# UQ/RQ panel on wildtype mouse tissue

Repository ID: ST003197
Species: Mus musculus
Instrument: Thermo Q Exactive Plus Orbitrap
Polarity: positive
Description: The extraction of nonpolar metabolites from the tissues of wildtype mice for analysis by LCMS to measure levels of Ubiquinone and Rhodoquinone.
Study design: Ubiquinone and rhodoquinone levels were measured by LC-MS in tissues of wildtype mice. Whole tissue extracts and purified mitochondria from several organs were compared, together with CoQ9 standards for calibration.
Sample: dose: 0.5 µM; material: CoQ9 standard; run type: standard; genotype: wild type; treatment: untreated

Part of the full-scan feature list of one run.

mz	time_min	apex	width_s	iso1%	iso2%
791.547	4.34	2.1e4	14	-	-
831.625	4.34	2.1e4	15	-	-
648.446	4.34	2.1e4	2	-	-
650.550	4.34	2.1e4	7	-	-
622.431	4.34	2.0e4	13	-	-
654.581	4.34	1.9e4	9	-	-
975.759	4.34	1.7e4	6	-	-
834.740	4.34	1.6e4	5	-	-
814.645	4.36	3.7e4	27	-	-
761.581	4.36	3.0e4	8	-	-
630.476	4.36	2.7e4	5	-	-
950.687	4.36	2.2e4	15	-	-
604.618	4.36	2.0e4	5	-	-
646.458	4.36	1.6e4	6	-	-
745.601	4.36	1.6e4	3	-	-
750.076	4.37	3.0e4	9	-	-
851.588	4.37	1.8e4	13	-	-
803.567	4.37	1.6e4	4	-	-
618.418	4.38	3.7e4	4	-	-
656.504	4.38	2.7e4	7	-	-
764.644	4.38	2.2e4	6	-	-
796.676	4.38	2.2e4	10	-	-
737.507	4.38	1.8e4	6	-	-
751.524	4.38	1.8e4	3	-	-
875.784	4.38	1.6e4	14	-	-
899.758	4.39	2.5e4	12	-	-
792.687	4.39	1.8e4	6	-	-
668.614	4.39	1.7e4	22	-	-
942.733	4.40	2.9e4	18	-	-
727.581	4.40	1.7e4	17	-	-
650.561	4.40	1.6e4	4	-	-
672.540	4.41	3.3e4	7	-	-
760.575	4.41	3.2e4	18	-	-
614.488	4.41	2.9e4	19	-	-
894.174	4.41	2.3e4	6	-	-
622.543	4.41	2.1e4	12	-	-
664.574	4.41	2.1e4	7	-	-
878.743	4.41	1.9e4	14	-	-
860.719	4.41	1.6e4	10	-	-
605.402	4.42	3.7e4	17	-	-
775.577	4.42	3.4e4	10	-	-
770.615	4.42	3.1e4	14	-	-
699.406	4.42	3.0e4	23	-	-
947.698	4.42	2.9e4	7	-	-
755.573	4.42	2.9e4	5	-	-
879.610	4.42	2.8e4	19	-	-
827.607	4.42	2.8e4	6	-	-
842.702	4.42	2.7e4	6	-	-
759.587	4.42	2.7e4	16	-	-
837.593	4.42	2.6e4	13	-	-
797.571	4.42	2.5e4	7	-	-
731.565	4.42	2.5e4	6	-	-
962.739	4.42	2.4e4	14	-	-
766.664	4.42	2.3e4	12	-	-
784.607	4.42	2.3e4	6	-	-
968.733	4.42	2.1e4	8	96	-
834.730	4.42	1.9e4	10	-	-
955.734	4.42	1.9e4	18	89	-
713.559	4.42	1.7e4	5	-	-
651.447	4.42	1.6e4	7	-	-
926.715	4.43	3.8e4	17	-	-
633.639	4.43	3.6e4	28	-	-
815.636	4.43	3.4e4	8	-	-
785.584	4.43	3.3e4	3	-	-
840.690	4.43	3.3e4	15	-	-
858.662	4.43	3.2e4	7	-	-
928.734	4.43	3.0e4	12	-	-
670.426	4.43	2.9e4	10	-	-
766.512	4.43	2.9e4	6	67	-
801.609	4.43	2.9e4	9	-	-
693.464	4.43	2.7e4	10	-	-
802.604	4.43	2.5e4	20	-	-
618.620	4.43	2.5e4	35	-	-
611.610	4.43	2.4e4	6	-	-
828.623	4.43	2.4e4	9	-	-
614.811	4.43	2.3e4	37	-	-
880.642	4.43	2.3e4	5	-	-
954.749	4.43	2.3e4	5	-	-
957.717	4.43	2.2e4	18	68	81
722.621	4.43	2.2e4	14	52	-
661.443	4.43	2.1e4	22	-	-
750.631	4.43	2.0e4	4	-	-
746.564	4.43	2.0e4	12	-	-
795.546	4.43	2.0e4	19	-	-
630.777	4.43	1.9e4	6	-	-
624.581	4.43	1.8e4	6	-	-
817.597	4.43	1.8e4	6	82	-
735.517	4.43	1.8e4	15	-	-
923.196	4.43	1.7e4	5	-	-
975.750	4.43	1.7e4	19	-	-
694.624	4.44	2.9e4	12	-	-
855.635	4.44	2.9e4	10	-	-
829.618	4.44	2.6e4	18	-	-
838.703	4.44	2.5e4	6	-	-
780.669	4.44	2.5e4	3	-	-
862.743	4.44	2.4e4	27	-	-
680.600	4.44	2.3e4	3	53	-
810.675	4.44	2.3e4	7	-	-
635.456	4.44	2.1e4	10	-	-
630.490	4.44	2.1e4	3	-	-
745.580	4.44	2.0e4	3	-	-
620.536	4.44	1.8e4	8	-	-
631.568	4.44	1.8e4	10	-	-
963.712	4.44	1.7e4	4	-	-
972.739	4.44	1.7e4	18	-	-
966.744	4.44	1.5e4	5	-	-
903.646	4.45	3.4e4	10	-	-
855.649	4.45	3.3e4	6	-	-
888.763	4.45	3.2e4	8	-	-
842.694	4.45	3.1e4	3	-	-
727.452	4.45	3.1e4	24	-	-
967.709	4.45	3.0e4	20	-	-
789.601	4.45	2.6e4	4	-	-
769.605	4.45	2.6e4	16	-	-
793.546	4.45	2.6e4	10	-	-
764.662	4.45	2.5e4	10	-	-
614.799	4.45	2.4e4	17	-	-
970.737	4.45	2.1e4	7	-	-
602.523	4.45	2.1e4	21	-	-
960.719	4.45	1.7e4	9	-	-
851.721	4.45	1.6e4	16	-	-
738.497	4.45	1.5e4	4	-	-
843.698	4.46	2.7e4	6	-	-
879.742	4.46	2.4e4	7	-	-
901.658	4.46	1.9e4	6	-	-
812.638	4.46	1.6e4	4	-	-
799.586	4.47	3.3e4	3	-	-
786.587	4.47	2.6e4	4	-	-
636.567	4.47	1.9e4	9	-	-
634.556	4.48	1.6e4	7	-	-
608.572	4.49	2.9e4	17	59	-
678.594	4.49	2.7e4	14	-	-
664.580	4.49	1.7e4	6	-	-
794.688	4.50	2.9e4	7	-	-
857.218	4.50	2.7e4	3	-	-
730.567	4.50	2.6e4	10	-	-
752.648	4.50	2.4e4	7	-	-
700.574	4.50	2.3e4	3	-	-
789.590	4.50	2.1e4	3	-	-
622.570	4.50	1.8e4	15	-	-
970.720	4.50	1.6e4	6	-	-
836.727	4.50	1.5e4	8	-	-
744.569	4.51	2.8e4	7	-	-
888.642	4.51	2.2e4	2	-	-
954.768	4.51	2.1e4	2	-	-
712.576	4.51	1.7e4	6	-	-
680.611	4.52	3.0e4	10	-	-
740.492	4.52	2.5e4	2	-	-
944.729	4.52	2.5e4	6	-	-
701.563	4.52	2.2e4	7	-	-
829.622	4.52	2.0e4	11	-	-
756.592	4.52	1.6e4	4	-	-
738.645	4.52	1.5e4	3	-	-
830.634	4.53	3.4e4	7	75	60
835.573	4.53	2.7e4	7	-	-
692.613	4.53	2.1e4	8	-	-
790.571	4.53	1.8e4	7	-	-
717.418	4.53	1.7e4	6	-	-
872.771	4.54	3.5e4	8	-	-
750.644	4.54	3.4e4	10	42	-
811.578	4.54	3.4e4	9	-	-
691.500	4.54	3.0e4	10	48	-
862.766	4.54	2.8e4	6	-	-
852.732	4.54	2.7e4	4	84	65
902.723	4.54	2.4e4	6	-	-
786.612	4.54	2.2e4	4	-	-
636.589	4.54	2.1e4	4	-	-
648.571	4.54	2.1e4	5	-	-
745.567	4.54	2.1e4	4	-	-
686.188	4.54	2.0e4	4	71	48
737.500	4.54	1.8e4	6	-	-
650.601	4.54	1.7e4	8	-	-
916.679	4.55	3.0e4	17	-	-
616.575	4.55	3.0e4	5	-	-
834.741	4.55	2.7e4	6	35	-
817.451	4.55	2.5e4	8	-	-
797.648	4.55	2.3e4	7	-	-
879.741	4.55	2.2e4	7	-	-
695.455	4.55	2.2e4	6	-	-
707.489	4.55	2.1e4	9	-	-
694.464	4.55	2.0e4	4	-	-
707.625	4.55	1.8e4	7	-	-
873.760	4.55	1.7e4	18	-	-
715.599	4.56	2.8e4	3	-	-
685.558	4.56	1.9e4	20	-	-
820.714	4.56	1.9e4	11	-	-
844.719	4.56	1.7e4	7	-	-
714.574	4.56	1.6e4	7	-	-
759.567	4.57	3.3e4	9	-	-
840.680	4.57	3.1e4	10	-	-
928.723	4.57	3.1e4	5	-	-
801.609	4.57	2.8e4	5	-	-
769.611	4.57	2.8e4	12	-	-
633.649	4.57	2.5e4	4	-	-
944.719	4.57	2.4e4	6	-	-
700.579	4.57	2.3e4	5	-	-
853.608	4.57	2.0e4	9	-	-
746.556	4.57	2.0e4	5	-	-
847.616	4.57	2.0e4	11	-	-
783.628	4.57	2.0e4	7	-	-
